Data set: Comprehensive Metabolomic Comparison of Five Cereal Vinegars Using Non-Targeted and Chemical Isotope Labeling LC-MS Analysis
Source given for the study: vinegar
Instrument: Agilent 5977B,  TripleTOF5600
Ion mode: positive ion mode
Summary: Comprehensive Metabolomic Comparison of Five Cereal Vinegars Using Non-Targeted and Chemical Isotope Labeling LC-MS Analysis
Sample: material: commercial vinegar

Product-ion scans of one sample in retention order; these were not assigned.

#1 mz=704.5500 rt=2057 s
masses: [353.9140,426.3229,551.4982,552.5069,704.5438]
heights: [0.016,0.036,0.041,0.031,1.000]

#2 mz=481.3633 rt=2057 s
masses: [481.2236,481.2786,481.3095,481.3402,481.3840]
heights: [0.029,0.057,1.000,0.400,0.481]

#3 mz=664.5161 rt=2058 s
masses: [159.0299,233.1069,328.0851,384.1441,400.3389,429.3692,439.2081,496.2691,496.2833,552.3522,608.3811,664.5231]
heights: [0.103,0.080,0.074,0.361,0.123,0.042,0.172,0.091,0.137,0.048,0.151,1.000]

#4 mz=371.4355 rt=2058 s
masses: [55.0574,71.0864,73.0487,83.0488,101.0602,111.0408,129.0531,133.0126,147.0635,178.9620,191.0015,205.0145,206.9954,207.0293,207.0407,222.9351,248.9736,248.9883,250.9671,252.9496,265.0177,266.9995,268.9805,281.0549,285.0015,355.0698,371.4359]
heights: [0.023,0.021,0.315,0.041,0.065,0.047,0.123,0.027,0.036,0.047,0.029,0.034,0.061,0.030,0.021,0.100,0.024,0.116,0.563,0.023,0.186,1.000,0.105,0.187,0.020,0.322,0.184]

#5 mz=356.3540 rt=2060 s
masses: [72.0455,97.1004,255.8523]
heights: [0.172,1.000,0.649]

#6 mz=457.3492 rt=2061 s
masses: [457.3003,457.3488,457.3787,457.4512]
heights: [0.121,1.000,0.015,0.121]

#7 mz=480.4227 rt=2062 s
masses: [131.0826,207.0328,281.0443,435.3599,480.4294]
heights: [0.058,0.073,0.170,0.645,1.000]

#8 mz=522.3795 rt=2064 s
masses: [270.3163,282.0577,476.0729,522.3751]
heights: [0.173,0.354,0.230,1.000]

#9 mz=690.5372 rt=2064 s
masses: [284.8244,538.4941,690.5350]
heights: [0.037,0.205,1.000]

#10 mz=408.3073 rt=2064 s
masses: [57.0783,71.0851,81.0205,89.0596,94.0245,95.0360,102.1256,108.0405,133.0849,136.0756,149.0231,150.0866,164.0979,164.1076,178.1194,192.1254,195.1235,206.1424,206.1608,221.1741,248.1689,250.1785,266.1715,362.3091,362.3269,391.3316,391.3496]
heights: [0.023,0.026,0.315,0.072,0.097,0.045,0.031,0.063,0.180,0.124,0.229,0.131,0.108,0.190,0.205,0.296,0.248,0.267,0.088,0.386,0.181,1.000,0.292,0.685,0.299,0.170,0.277]

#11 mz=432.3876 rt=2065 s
masses: [65.0376,91.0544,107.0804,107.0891,119.0868,129.0587,133.0612,135.0805,415.2040,415.2299]
heights: [0.038,0.045,0.048,0.344,1.000,0.212,0.054,0.812,0.867,0.191]

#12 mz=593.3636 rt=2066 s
masses: [80.9467,266.9993,355.0829,435.2372]
heights: [0.477,0.217,1.000,0.277]

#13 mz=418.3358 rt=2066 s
masses: [57.0767,372.3299,386.0783,418.3328]
heights: [0.062,0.786,0.480,1.000]

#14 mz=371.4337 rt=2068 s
masses: [71.0833,73.0490,83.0482,101.0593,111.0426,129.0527,133.0156,147.0645,178.9620,191.0040,192.9810,206.9958,222.9383,248.9877,250.9698,265.0150,266.9975,281.0368,281.0500,355.0495,355.0726,371.4298]
heights: [0.025,0.358,0.027,0.078,0.061,0.083,0.034,0.112,0.156,0.094,0.027,0.153,0.058,0.145,0.588,0.087,1.000,0.041,0.138,0.091,0.473,0.168]

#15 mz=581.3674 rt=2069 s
masses: [195.0933,195.1031,223.1267,323.1420,337.1652,423.2360,439.2233,581.3690]
heights: [0.305,0.229,0.163,1.000,0.300,0.572,0.114,0.131]

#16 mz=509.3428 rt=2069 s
masses: [509.3235,509.3460,509.3792,509.4556]
heights: [1.000,0.684,0.053,0.211]

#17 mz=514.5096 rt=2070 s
masses: [88.0750,231.2524,256.2642,257.2671,258.2670,275.2821,283.2622,284.2655,285.2677,285.2937,313.2971,512.8409,514.5091]
heights: [0.005,0.006,0.078,0.110,0.069,0.035,0.057,0.115,0.077,0.017,0.008,0.026,1.000]

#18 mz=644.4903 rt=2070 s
masses: [175.0953,309.1993,459.2769]
heights: [0.154,0.103,1.000]

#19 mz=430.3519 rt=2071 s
masses: [124.1217,135.1162,177.1610,178.1599,185.1631,219.2085,304.3087,320.3332,321.3108,321.3254,322.3132,338.3448,339.3407]
heights: [0.022,0.031,0.024,0.024,0.045,0.026,0.150,0.024,0.024,0.048,0.175,0.204,1.000]

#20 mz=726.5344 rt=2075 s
masses: [119.0870,153.1631,255.2321,267.2741,360.3201,413.3128,413.3367,439.3241,453.3330,453.3450,547.3990,663.4489,681.4741,681.5074,685.4232,726.5295]
heights: [0.303,0.018,0.032,0.024,0.038,0.020,0.094,0.031,0.042,0.053,0.035,0.038,0.741,0.068,0.182,1.000]

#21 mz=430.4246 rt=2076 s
masses: [79.0591,238.2212,297.3408,304.3050,311.2927,322.3163,338.3427,339.3447]
heights: [0.024,0.028,0.031,0.114,0.024,0.162,0.281,1.000]

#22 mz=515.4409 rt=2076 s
masses: [89.0804,132.0953,258.2736,286.2819,338.3371,338.3650]
heights: [0.104,0.212,0.237,0.499,1.000,0.068]

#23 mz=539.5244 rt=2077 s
masses: [147.0616,148.0722,250.9776,256.2571,256.2664,256.2738,257.2614,267.0287,281.0589,282.0544,283.0437,283.0655,284.0477,284.2686,284.8143,289.1763,299.0592,309.2673,310.2830,327.9908,329.9549,341.0053,344.0245,417.0571,418.0130,506.1110,522.1364,539.5172]
heights: [0.019,0.013,0.017,0.115,0.089,0.017,0.153,0.035,0.053,0.183,0.081,0.018,0.103,0.027,0.045,0.009,0.037,0.131,0.136,0.039,0.101,0.029,0.030,0.033,0.043,0.084,0.043,1.000]

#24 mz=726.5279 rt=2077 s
masses: [119.0864,133.0653,135.0804,413.3002,413.3274,425.3216,453.3411,547.4091,663.4603,681.4684,685.4481,724.2456,726.5321]
heights: [0.287,0.034,0.023,0.032,0.040,0.040,0.108,0.077,0.030,0.967,0.041,0.021,1.000]

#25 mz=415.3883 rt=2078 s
masses: [91.0576,117.0686,119.0861,149.1362,303.3019,321.3345,338.3400,397.4185]
heights: [0.035,0.241,0.834,0.091,0.129,0.044,1.000,0.148]

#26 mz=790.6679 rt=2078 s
masses: [360.3225,360.3412,361.3306,406.3117,406.3292,407.2979,407.3304]
heights: [0.037,0.037,0.414,0.233,0.749,0.059,1.000]

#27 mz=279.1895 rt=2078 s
masses: [57.0739,65.0402,93.0331,121.0285,149.0232,173.0518,201.0463]
heights: [0.021,0.043,0.038,0.085,1.000,0.029,0.285]

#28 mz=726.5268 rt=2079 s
masses: [91.0522,119.0863,129.0581,135.0804,199.1128,413.3419,547.3976,561.3560,681.4538,681.4795,726.5275]
heights: [0.053,0.465,0.048,0.065,0.099,0.086,0.115,0.133,1.000,0.693,0.453]

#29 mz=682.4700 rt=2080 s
masses: [119.0873,120.0882,531.3199,682.4605]
heights: [1.000,0.311,0.624,0.548]

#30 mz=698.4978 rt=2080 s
masses: [103.0538,113.0619,119.0865,133.0623,207.0348,221.0798,239.2349,267.2704,312.2953,413.3328,425.3246,547.3896,547.4221,551.4977,561.4114,653.4197,663.4579,681.4269,681.4585,681.4850,698.4914]
heights: [0.035,0.027,0.865,0.051,0.037,0.059,0.026,0.028,0.060,0.044,0.370,0.140,0.080,0.342,0.081,0.087,0.034,0.287,1.000,0.792,0.348]

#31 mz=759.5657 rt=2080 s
masses: [73.0509,133.0890,147.0669,177.1151,221.0820,221.0973,268.0057,269.2443,269.2577,270.2491,281.0522,282.0511,283.2507,283.2635,283.2808,284.2626,284.2743,326.9629,341.0183,342.0073,401.4205,415.0311,430.0999,446.1168,504.0947,742.5559,742.5732,759.5638]
heights: [0.061,0.011,0.102,0.037,0.056,0.028,0.015,0.024,0.046,0.032,0.219,0.220,0.056,0.040,0.016,0.295,0.063,0.051,0.176,0.134,0.019,0.076,0.019,0.039,0.231,0.127,0.127,1.000]

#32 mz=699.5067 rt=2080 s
masses: [91.0564,119.0871,120.0861,129.0538,135.0777,426.3320,531.3071,682.4540,682.4764,682.4991]
heights: [0.050,0.346,0.275,0.120,0.031,0.164,0.243,0.724,0.276,1.000]

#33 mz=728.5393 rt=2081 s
masses: [119.0850,119.0899,120.0866,136.0891,529.7128,548.4067,565.5086,683.4445,683.4557,683.4797,683.5027,728.5336,728.5497]
heights: [0.119,0.121,0.074,0.101,0.050,0.102,0.103,0.057,0.327,0.378,0.176,0.179,1.000]

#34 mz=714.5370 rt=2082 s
masses: [269.2408,283.2610,441.3127,669.5228,697.4877]
heights: [0.106,1.000,0.085,0.042,0.213]

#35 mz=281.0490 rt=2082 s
masses: [65.0425,135.0801,149.0238,150.0282,151.0254,191.0032,203.0467,248.9901]
heights: [0.328,0.315,0.990,0.665,1.000,0.281,0.483,0.107]

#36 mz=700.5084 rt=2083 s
masses: [89.0576,119.0890,120.0943,283.2689,683.4709,700.5070]
heights: [0.060,0.093,0.047,0.107,1.000,0.422]

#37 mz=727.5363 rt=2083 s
masses: [119.0844,120.0867,136.0792,413.3121,414.3232,548.4123,561.3796,664.4678,681.4729,682.4671,727.5426]
heights: [0.273,0.093,0.044,0.154,0.029,0.067,0.067,0.049,0.099,1.000,0.930]

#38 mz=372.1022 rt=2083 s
masses: [73.0281,73.0460,74.0461,101.0602,148.0634,178.9661,222.9346,223.9552,248.9814,250.0046,250.9594,251.9625,251.9740,266.0238,267.0079,268.0001,282.0662,355.1071,355.1213,356.0775]
heights: [0.093,0.267,0.070,0.109,0.066,0.109,0.162,0.041,0.043,0.043,0.172,0.086,0.259,0.399,0.156,1.000,0.046,0.154,0.231,0.796]

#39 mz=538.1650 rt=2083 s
masses: [147.0670,148.0637,149.0524,207.0345,221.0848,223.0617,223.0701,249.9912,256.2599,266.0164,267.0066,267.0214,281.0516,282.0579,283.0467,326.9716,328.9704,341.0140,341.0323,342.0297,343.0045,413.3342,415.0460,417.0114,417.0477,505.1140,521.1296,538.1636]
heights: [0.474,0.168,0.112,0.430,0.273,0.137,0.172,0.472,0.110,0.411,0.263,0.075,0.961,0.478,1.000,0.561,0.250,0.255,0.085,0.128,0.064,0.234,0.094,0.141,0.329,0.517,0.367,0.586]

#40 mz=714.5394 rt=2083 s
masses: [133.0865,185.0787,269.2506,269.2607,283.2507,283.2636,441.3223,551.5232,714.5339]
heights: [0.059,0.086,0.146,0.104,0.118,0.171,0.107,0.030,1.000]

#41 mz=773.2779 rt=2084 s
masses: [147.0648,207.0321,207.0394,208.0361,221.0759,222.0869,281.0450,295.0964,295.1122,296.1021,296.1167,356.0585,369.1195,369.1385,370.1161,444.1343,773.2748]
heights: [0.561,0.256,0.307,0.205,1.000,0.424,0.596,0.367,0.367,0.367,0.367,0.134,0.820,0.273,0.547,0.300,0.989]

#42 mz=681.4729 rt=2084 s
masses: [91.0563,119.0845,133.0654,496.2847,552.3388,681.4726]
heights: [0.059,0.859,0.052,0.101,0.080,1.000]

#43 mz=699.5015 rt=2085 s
masses: [119.0852,120.0875,426.3288,552.5151,682.4739,699.5055]
heights: [0.246,0.078,0.105,0.233,1.000,0.030]

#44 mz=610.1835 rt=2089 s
masses: [73.0477,147.0622,221.0856,250.9559,250.9742,265.0154,267.0013,281.0521,326.9637,339.0387,340.9973,355.0674,371.0919,384.9438,400.9800,415.0164,415.0384,577.1633,610.1815]
heights: [0.069,0.075,0.249,0.024,0.024,0.046,0.294,0.268,0.146,0.035,0.022,1.000,0.037,0.033,0.172,0.021,0.092,0.037,0.577]

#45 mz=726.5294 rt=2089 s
masses: [91.0555,119.0852,413.3282,547.4020,681.4109,681.4549,681.4838,726.5269]
heights: [0.044,0.871,0.187,0.296,0.060,1.000,0.747,0.971]

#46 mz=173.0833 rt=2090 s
masses: [60.9974,69.0436,70.0502,71.0615,76.0237,77.0393,84.9886,88.0090,88.0209,90.9050,103.0316,144.0766,158.0604,158.0790]
heights: [0.142,0.268,0.423,0.426,0.720,0.035,0.037,0.360,0.114,0.577,1.000,0.048,0.254,0.102]

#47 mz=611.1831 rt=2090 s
masses: [73.0482,74.0469,147.0676,148.0582,148.0750,221.0849,222.0802,222.0926,250.9641,267.0002,267.9734,267.9983,281.0372,281.0543,282.0400,282.0593,326.9636,327.9621,355.0698,356.0721,372.1024,384.9352,384.9602,400.9791,401.9624,401.9877,578.1350,611.1812]
heights: [0.169,0.026,0.157,0.048,0.036,0.229,0.193,0.059,0.157,0.454,0.049,0.179,0.100,0.332,0.117,0.167,0.072,0.072,0.821,1.000,0.096,0.078,0.039,0.169,0.100,0.259,0.024,0.958]

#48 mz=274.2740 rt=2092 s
masses: [57.0726,70.0680,71.0899,77.0417,88.0777,102.0914,106.0850,129.0713,152.0594,153.0695,154.0787,171.0357,173.0495,183.0402,201.0473,212.2415,219.0545,230.2402,256.2644,274.2739]
heights: [0.033,0.027,0.012,0.042,0.055,0.014,0.023,0.013,0.009,0.009,0.017,0.021,0.058,0.041,0.400,0.029,0.010,0.016,0.121,1.000]

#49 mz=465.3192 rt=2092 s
masses: [465.2014,465.2477,465.2996,465.3233,465.3582,465.3708]
heights: [0.039,0.058,0.289,1.000,0.116,0.039]

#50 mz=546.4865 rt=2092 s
masses: [81.0713,109.1044,236.2039,528.4835,546.4860]
heights: [0.015,0.010,0.020,0.187,1.000]

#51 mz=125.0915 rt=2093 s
masses: [57.9375,62.9984,69.0458,83.9399,93.0120,98.9624]
heights: [1.000,0.021,0.100,0.294,0.142,0.213]
